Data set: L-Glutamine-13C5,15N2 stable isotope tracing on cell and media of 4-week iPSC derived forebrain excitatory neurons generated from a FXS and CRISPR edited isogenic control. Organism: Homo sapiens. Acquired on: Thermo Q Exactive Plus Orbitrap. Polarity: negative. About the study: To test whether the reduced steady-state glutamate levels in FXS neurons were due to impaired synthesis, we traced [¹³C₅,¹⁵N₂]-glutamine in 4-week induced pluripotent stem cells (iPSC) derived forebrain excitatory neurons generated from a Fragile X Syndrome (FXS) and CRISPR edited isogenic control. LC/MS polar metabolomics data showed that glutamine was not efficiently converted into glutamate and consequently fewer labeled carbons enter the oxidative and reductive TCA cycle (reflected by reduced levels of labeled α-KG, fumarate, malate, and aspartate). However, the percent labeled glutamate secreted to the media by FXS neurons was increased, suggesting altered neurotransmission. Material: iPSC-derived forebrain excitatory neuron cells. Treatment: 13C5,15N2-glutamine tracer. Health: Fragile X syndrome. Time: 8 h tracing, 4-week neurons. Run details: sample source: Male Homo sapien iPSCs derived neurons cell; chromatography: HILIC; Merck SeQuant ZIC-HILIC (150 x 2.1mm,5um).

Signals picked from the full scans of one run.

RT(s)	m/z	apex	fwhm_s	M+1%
211	110.043	6.0e4	17	-
211	155.035	5.8e4	7	-
211	178.061	5.6e4	19	-
213	131.035	3.3e5	6	-
213	108.019	1.4e5	12	-
213	157.991	1.3e5	17	-
213	228.932	1.2e5	51	-
213	225.089	1.0e5	10	-
213	228.089	7.0e4	10	-
213	135.067	6.9e4	17	-
214	266.054	1.1e5	35	-
214	218.103	9.4e4	23	-
214	122.966	6.9e4	59	-
214	191.082	5.7e4	39	-
217	162.959	1.9e5	57	-
217	298.914	5.6e4	41	-
219	137.035	3.5e5	22	-
219	133.991	2.1e5	15	-
219	144.066	1.2e5	54	-
219	93.045	1.1e5	20	-
219	127.039	6.4e4	116	-
220	131.035	2.1e5	9	-
220	144.011	6.9e4	22	-
223	100.021	1.8e5	20	-
225	110.024	2.1e5	20	-
225	242.067	1.7e5	18	14
225	136.050	1.6e5	6	-
225	155.070	6.8e4	14	-
226	152.001	1.0e5	33	-
226	139.975	5.7e4	138	-
226	200.094	5.6e4	14	-
227	91.029	4.9e5	25	-
227	131.035	2.5e5	9	-
227	126.952	7.3e4	10	-
227	235.022	6.0e4	19	-
228	265.033	2.7e5	18	8
229	164.034	1.2e5	19	-
229	283.043	6.2e4	16	-
229	255.089	8.1e4	30	6
230	136.039	8.2e4	25	-
232	114.018	9.8e4	7	-
232	148.039	7.0e4	22	-
232	107.049	6.6e4	22	-
232	181.017	5.7e4	13	-
233	136.990	3.6e5	14	-
235	131.035	2.7e5	7	-
235	225.089	7.0e4	6	-
235	198.954	6.8e4	77	-
235	191.093	5.6e4	14	-
236	179.034	1.2e5	16	-
236	116.024	6.4e4	20	-
236	116.049	6.1e4	14	-
238	84.008	3.1e5	117	-
238	218.067	1.1e5	15	-
238	232.119	1.0e5	32	-
239	232.925	5.8e4	53	-
240	131.035	3.6e5	7	-
240	136.051	2.2e5	12	-
240	196.062	6.4e4	13	-
240	156.056	5.9e4	14	-
242	76.969	4.2e5	39	-
242	154.946	1.6e5	58	-
243	172.957	4.3e5	58	-
245	355.074	8.2e4	17	16
246	76.969	4.2e5	4	-
246	168.049	6.5e4	84	-
246	173.957	5.5e4	55	-
247	258.921	6.9e4	62	-
248	289.102	2.9e5	26	17
249	277.018	3.0e5	11	14
249	408.124	1.0e5	33	-
251	194.905	1.4e5	67	-
251	333.092	5.8e4	32	-
254	76.969	4.3e5	7	-
254	158.046	6.2e4	33	-
254	116.024	5.9e4	4	-
254	226.072	5.5e4	19	-
255	131.035	2.8e5	6	-
255	99.007	1.1e5	19	-
255	161.082	6.9e4	32	-
256	110.975	3.9e5	12	-
256	145.013	2.3e5	13	-
256	267.048	1.2e5	15	-
256	243.006	7.9e4	13	-
257	325.092	7.4e4	23	-
258	423.021	7.8e4	13	14
258	392.069	6.7e4	17	12
258	303.110	1.8e5	22	18
261	160.006	1.0e5	14	-
261	688.197	6.5e4	13	-
261	479.198	2.0e5	23	30
262	468.166	2.7e5	13	21
262	112.984	2.6e5	93	-
262	131.035	2.5e5	9	-
262	164.034	2.2e5	14	-
262	110.957	1.6e5	12	-
262	218.113	7.2e4	12	-
262	521.100	7.0e4	12	-
262	116.024	6.5e4	6	-
262	522.221	5.5e4	16	24
